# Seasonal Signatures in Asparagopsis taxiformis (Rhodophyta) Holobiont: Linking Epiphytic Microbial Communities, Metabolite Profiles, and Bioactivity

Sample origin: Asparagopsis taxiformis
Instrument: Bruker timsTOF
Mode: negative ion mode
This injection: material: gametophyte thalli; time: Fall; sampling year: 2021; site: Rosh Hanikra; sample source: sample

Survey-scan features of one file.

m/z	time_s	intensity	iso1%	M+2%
117.9287	198	1.4e3	-	-
346.8061	198	1.2e3	-	-
428.8264	201	1.3e3	-	-
246.9298	204	1.4e3	-	-
256.8915	206	1.2e3	-	-
262.9077	211	2.1e3	-	-
227.2016	212	1.4e3	-	-
235.9054	219	2.1e3	-	-
346.8778	220	1.1e3	-	-
198.9541	225	1.6e3	-	-
288.8875	228	3.5e3	-	-
244.9055	228	1.2e3	-	-
310.8790	228	1.1e3	-	-
227.2019	230	1.3e3	-	-
144.9756	231	2.7e3	-	-
117.9287	231	1.4e3	-	-
100.9858	232	2.9e3	-	-
291.8960	232	1.6e3	-	-
364.8737	233	1.4e3	-	-
361.8664	233	1.2e3	-	-
246.9296	234	1.7e3	-	-
134.9235	235	1.4e3	-	-
308.8842	236	1.7e3	-	-
172.8432	236	1.5e3	-	-
341.8694	236	1.4e3	-	-
414.8476	236	1.2e3	-	-
346.8475	237	1.4e3	-	-
194.9061	240	3.9e3	-	-
306.8976	242	2.2e3	-	-
364.8734	247	1.4e3	-	-
372.8232	253	2.2e3	-	-
434.8441	253	2.1e3	-	-
420.1875	258	4.0e3	-	-
255.1143	258	1.9e3	-	-
394.8513	259	4.0e3	-	-
404.7268	260	1.9e3	-	-
310.8785	260	1.4e3	-	-
172.8432	260	1.1e3	-	-
204.9705	260	1.1e3	-	-
406.7251	261	3.5e3	-	-
408.7226	261	1.9e3	-	-
517.8612	262	2.2e3	-	-
411.8364	264	2.4e3	-	-
407.8399	264	2.2e3	-	-
198.9543	264	1.1e3	-	-
409.8375	265	3.4e3	-	-
500.8156	269	1.8e3	-	-
437.1932	273	3.9e3	-	-
405.1670	273	1.6e3	-	-
512.5856	277	3.3e3	-	-
142.0510	278	4.1e3	-	-
506.5912	278	3.8e3	-	-
451.3293	279	3.7e3	-	-
531.2557	279	2.8e3	-	-
533.2544	279	2.4e3	-	-
373.8706	279	1.6e3	-	-
182.8250	279	1.5e3	-	-
287.9879	279	1.3e3	-	-
579.2422	280	3.2e3	-	-
144.9652	280	1.4e3	-	-
264.1586	290	2.1e3	-	-
246.9298	290	1.5e3	-	-
182.9888	293	1.4e3	-	-
177.0921	293	1.4e3	-	-
209.1549	295	2.7e3	-	-
253.1451	295	2.4e3	-	-
166.9577	295	1.1e3	-	-
409.8258	298	1.9e3	-	-
270.9425	298	1.2e3	-	-
430.8282	303	2.5e3	-	-
458.6738	304	2.1e3	-	-
154.1238	306	3.6e3	-	-
204.9707	306	1.3e3	-	-
365.1973	307	1.8e3	-	-
458.6371	309	3.2e3	-	-
462.6326	309	3.2e3	-	-
299.0448	309	2.7e3	-	-
506.6598	309	2.3e3	-	-
144.9649	309	1.7e3	-	-
238.8854	310	2.4e3	-	-
504.6615	310	2.0e3	-	-
142.0511	310	1.5e3	-	-
250.7536	312	1.9e3	-	-
416.7209	313	3.8e3	-	-
252.7517	313	1.8e3	-	-
349.2023	315	2.2e3	-	-
456.7516	315	1.9e3	-	-
458.7495	316	2.4e3	-	-
301.0522	316	2.2e3	-	-
327.2178	316	2.2e3	-	-
144.9755	316	1.6e3	-	-
241.0751	317	1.8e3	-	-
261.0599	318	3.9e3	-	-
504.5768	319	4.0e3	-	-
502.5782	319	2.9e3	-	-
506.5750	319	1.8e3	-	-
500.5804	319	1.6e3	-	-
416.8418	323	1.1e3	-	-
182.9889	324	1.4e3	-	-
500.1243	326	2.2e3	-	-
546.1119	327	2.7e3	-	-
480.1748	327	2.2e3	-	-
498.1255	327	1.7e3	-	-
367.2123	328	1.2e3	-	-
355.1505	330	3.0e3	-	-
241.1443	330	2.8e3	-	-
461.1151	330	2.3e3	-	-
165.1287	331	3.8e3	-	-
415.9175	332	2.8e3	-	-
351.2168	332	2.2e3	-	-
306.8977	332	1.3e3	-	-
500.6834	337	1.8e3	-	-
349.2020	338	1.2e3	-	-
433.7336	340	1.9e3	-	-
439.7282	340	1.8e3	-	-
223.1007	341	2.9e3	-	-
233.0851	342	2.0e3	-	-
312.9145	343	4.1e3	-	-
239.1290	344	3.3e3	-	-
166.9576	344	1.8e3	-	-
313.2385	344	1.8e3	-	-
309.2078	344	1.2e3	-	-
277.1448	346	2.5e3	-	-
211.1339	346	2.0e3	-	-
162.9602	349	2.7e3	-	-
161.1004	349	1.8e3	-	-
184.9680	349	1.3e3	-	-
315.1972	349	1.1e3	-	-
578.6607	350	1.4e3	-	-
204.9708	352	1.3e3	-	-
434.8575	353	2.2e3	-	-
434.8450	353	1.5e3	-	-
626.6463	353	1.5e3	-	-
469.6524	354	4.0e3	-	-
389.7267	355	2.2e3	-	-
506.8327	355	1.6e3	-	-
583.1419	355	1.5e3	-	-
253.0931	356	1.8e3	-	-
624.6481	356	1.6e3	-	-
144.9756	356	1.6e3	-	-
497.1679	358	1.9e3	-	-
519.1508	359	1.6e3	-	-
718.3145	359	1.2e3	-	-
333.2075	362	1.5e3	-	-
182.9892	362	1.5e3	-	-
255.1604	364	3.4e3	-	-
478.8805	364	2.5e3	-	-
482.8763	364	2.3e3	-	-
335.2233	364	1.4e3	-	-
440.8606	365	2.5e3	-	-
416.8421	365	1.7e3	-	-
209.1551	367	2.9e3	-	-
237.1169	367	2.4e3	-	-
311.2231	367	2.3e3	-	-
310.8781	367	2.0e3	-	-
371.2807	367	1.4e3	-	-
211.1706	368	3.1e3	-	-
313.2392	368	2.1e3	-	-
246.9428	368	1.2e3	-	-
270.9428	369	1.3e3	-	-
299.1635	370	2.3e3	-	-
244.9060	370	2.2e3	-	-
182.8251	373	1.8e3	-	-
277.1454	374	1.5e3	-	-
306.8977	374	1.2e3	-	-
204.9134	375	2.6e3	-	-
165.1287	375	2.2e3	-	-
331.1922	375	1.1e3	-	-
352.2129	376	3.9e3	-	-
276.7995	376	1.9e3	-	-
313.1579	376	1.9e3	-	-
269.2127	376	1.3e3	-	-
249.1500	378	2.8e3	-	-
295.1382	378	1.5e3	-	-
216.8329	378	1.2e3	-	-
204.9708	379	1.2e3	-	-
526.5463	380	3.3e3	-	-
248.7559	380	2.0e3	-	-
520.5527	381	3.6e3	-	-
140.9783	381	3.4e3	-	-
239.0598	382	3.5e3	-	-
310.9355	382	1.3e3	-	-
257.1763	384	2.5e3	-	-
327.2178	384	2.4e3	-	-
350.8705	384	2.0e3	-	-
315.1968	385	2.8e3	-	-
288.8879	385	1.3e3	-	-
313.2386	386	1.9e3	-	-
551.5593	387	1.9e3	-	-
212.0748	387	1.4e3	-	-
423.1406	391	2.0e3	-	-
309.1531	392	2.2e3	-	-
317.1774	392	2.1e3	-	-
271.2280	393	3.1e3	-	-
335.2227	393	1.3e3	-	-
185.1549	394	3.7e3	-	-
279.1807	397	1.6e3	-	-
115.0403	399	3.8e3	-	-
385.1659	399	3.2e3	-	-
421.1305	399	3.0e3	-	-
431.1718	399	2.6e3	-	-
465.0921	399	2.2e3	-	-
355.1566	399	2.0e3	-	-
467.0908	399	1.9e3	-	-
443.1101	400	3.7e3	-	-
350.2343	400	2.4e3	-	-
513.0785	400	2.3e3	-	-
305.1403	401	3.3e3	-	-
509.0821	401	1.5e3	-	-
549.0752	401	1.4e3	-	-
753.3924	405	3.5e3	-	-
331.1929	405	2.0e3	-	-
166.9575	408	1.3e3	-	-
767.4077	409	3.4e3	-	-
222.9154	409	1.9e3	-	-
154.0635	410	3.8e3	-	-
323.1690	412	2.2e3	-	-
433.1642	414	4.1e3	-	-
393.1717	414	3.7e3	-	-
523.0975	414	3.5e3	-	-
369.1276	414	2.2e3	-	-
629.0621	414	1.9e3	-	-
417.1329	414	1.7e3	-	-
355.2492	414	1.5e3	-	-
539.1282	414	1.3e3	-	-
563.0899	415	3.4e3	-	-
485.2759	415	2.8e3	-	-
685.3167	415	2.5e3	-	-
395.1509	415	2.1e3	-	-
475.0918	415	1.4e3	-	-
237.1865	416	3.4e3	-	-
535.2906	416	2.3e3	-	-
281.2127	416	1.8e3	-	-
357.2653	417	3.6e3	-	-
285.2075	417	3.4e3	-	-
194.9062	417	1.4e3	-	-
381.2317	419	2.2e3	-	-
491.2645	420	2.5e3	-	-
318.2172	420	2.3e3	-	-
274.1815	422	3.4e3	-	-
339.9809	422	2.6e3	-	-
392.2484	422	2.4e3	-	-
337.1656	422	2.0e3	-	-
659.2711	423	1.3e3	-	-
639.2412	424	3.4e3	-	-
637.2877	424	2.1e3	-	-
174.8410	424	1.4e3	-	-
661.3808	426	2.4e3	-	-
337.1849	426	1.8e3	-	-
470.7244	427	2.6e3	-	-
719.3084	427	2.2e3	-	-
709.3483	429	4.1e3	-	-
673.3571	429	4.0e3	-	-
409.1662	429	2.2e3	-	-
383.1425	429	2.2e3	-	-
577.1052	429	1.7e3	-	-
718.3126	429	1.1e3	-	-
537.1123	430	2.7e3	-	-
431.1487	430	2.1e3	-	-
216.8330	433	1.2e3	-	-
343.1920	435	3.4e3	-	-
485.2786	436	4.0e3	-	-
459.2754	436	3.9e3	-	-
335.2230	436	2.7e3	-	-
287.2233	436	1.3e3	-	-
509.2885	437	3.3e3	-	-
653.3216	437	2.9e3	-	-
312.9147	437	1.7e3	-	-
400.8688	437	1.3e3	-	-
366.3013	440	2.6e3	-	-
383.2439	440	2.6e3	-	-
388.2524	440	2.6e3	-	-
162.9601	440	1.6e3	-	-
352.2862	443	4.0e3	-	-
675.3570	443	3.7e3	-	-
461.1957	443	2.9e3	-	-
551.1293	443	2.2e3	-	-
679.3378	443	1.6e3	-	-
469.2817	443	1.3e3	-	-
421.2037	445	3.6e3	-	-
397.1587	445	2.0e3	-	-
591.1210	445	1.8e3	-	-
683.3329	446	2.0e3	-	-
335.2207	446	1.1e3	-	-
285.2439	447	2.0e3	-	-
653.3021	448	3.5e3	-	-
463.2916	448	2.9e3	-	-
523.3118	448	2.7e3	-	-
417.2660	448	1.6e3	-	-
297.1860	449	2.5e3	-	-
597.3282	450	4.1e3	39	-
360.2393	450	2.7e3	-	-
489.3068	453	3.8e3	-	-
549.3283	453	2.8e3	-	-
583.3155	453	2.8e3	-	-
461.2910	454	3.5e3	-	-
121.0295	454	1.8e3	-	-
567.3172	454	1.6e3	-	-
569.6221	455	4.0e3	-	-
366.3011	455	1.4e3	-	-
337.2385	456	2.6e3	-	-
439.1437	457	2.4e3	-	-
441.1423	457	1.9e3	-	-
353.2162	459	2.9e3	-	-
170.8450	460	1.3e3	-	-
417.2099	461	3.2e3	-	-
251.2018	462	3.2e3	-	-
380.3173	462	2.8e3	-	-
409.2276	462	2.8e3	-	-
281.2484	465	2.0e3	-	-
599.3445	467	1.4e3	-	-
263.1657	468	2.8e3	-	-
487.3060	470	1.5e3	-	-
391.2496	472	2.6e3	-	-
369.3018	472	1.5e3	-	-
433.2594	474	4.0e3	-	-
603.3389	474	3.0e3	-	-
295.2282	474	2.9e3	-	-
481.2980	474	1.3e3	-	-
121.0296	475	1.9e3	-	-
439.3060	477	3.0e3	-	-
507.3150	477	2.9e3	-	-
887.4819	477	2.6e3	-	-
617.3553	477	2.1e3	-	-
383.1751	477	1.8e3	-	-
236.1054	477	1.4e3	-	-
459.3152	479	2.8e3	-	-
367.1628	479	1.4e3	-	-
447.2751	480	4.1e3	-	-
573.3263	480	3.5e3	-	-
253.0934	480	3.3e3	-	-
557.4972	480	3.3e3	-	-
573.2479	480	2.9e3	-	-
619.2353	480	2.7e3	-	-
571.2515	480	2.5e3	-	-
549.2816	480	2.3e3	-	-
621.2117	480	1.9e3	-	-
553.2967	480	1.8e3	-	-
383.3169	482	2.2e3	-	-
419.1514	483	2.1e3	-	-
625.3196	484	1.9e3	-	-
443.3018	484	1.7e3	-	-
393.2645	486	3.8e3	-	-
311.2597	487	1.7e3	-	-
863.4625	489	3.4e3	-	-
803.4433	489	3.1e3	-	-
443.1416	489	2.4e3	-	-
637.3344	489	2.0e3	-	-
382.3320	490	2.1e3	-	-
903.5114	490	1.8e3	-	-
539.3215	490	1.7e3	-	-
877.4788	491	1.6e3	-	-
499.2103	492	2.0e3	-	-
817.4516	492	1.5e3	-	-
511.2275	493	4.1e3	-	-
513.2260	493	3.9e3	-	-
497.2118	493	1.9e3	-	-
170.8451	493	1.8e3	-	-
493.2985	494	2.7e3	-	-
481.2998	496	3.8e3	-	-
313.2387	497	2.7e3	-	-
511.3273	497	2.4e3	-	-
471.3478	498	3.7e3	-	-
345.2831	500	1.6e3	-	-
456.2296	501	3.4e3	-	-
435.2749	501	3.3e3	-	-
337.2384	503	1.8e3	-	-
327.2728	505	1.3e3	-	-
229.1601	507	2.3e3	-	-
121.0296	507	1.7e3	-	-
781.4771	508	1.1e3	-	-
689.4484	509	3.6e3	-	-
325.2755	509	2.9e3	-	-
429.2473	509	2.4e3	-	-
414.9060	511	4.1e3	-	-
343.2675	511	2.8e3	-	-
525.3432	512	3.6e3	40	-
609.5286	512	2.0e3	-	-
623.4162	514	2.4e3	-	-
341.3063	515	2.6e3	-	-
433.3323	515	2.4e3	-	-
427.3797	516	3.5e3	-	-
716.5970	516	1.6e3	-	-
509.3312	518	2.4e3	-	-
385.3076	519	3.2e3	-	-
667.4430	519	2.7e3	-	-
631.5127	519	2.6e3	-	-
489.3613	519	1.5e3	-	-
130.9443	520	1.6e3	-	-
174.8411	522	1.4e3	-	-
871.4875	523	3.8e3	64	-
351.3270	523	1.6e3	-	-
649.4312	524	1.6e3	-	-
439.3586	524	1.2e3	-	-
691.2865	526	2.7e3	-	-
703.4616	526	2.7e3	-	-
522.3832	526	2.3e3	-	-
781.4673	526	2.2e3	-	-
365.2183	526	1.7e3	-	-
236.1058	526	1.2e3	-	-
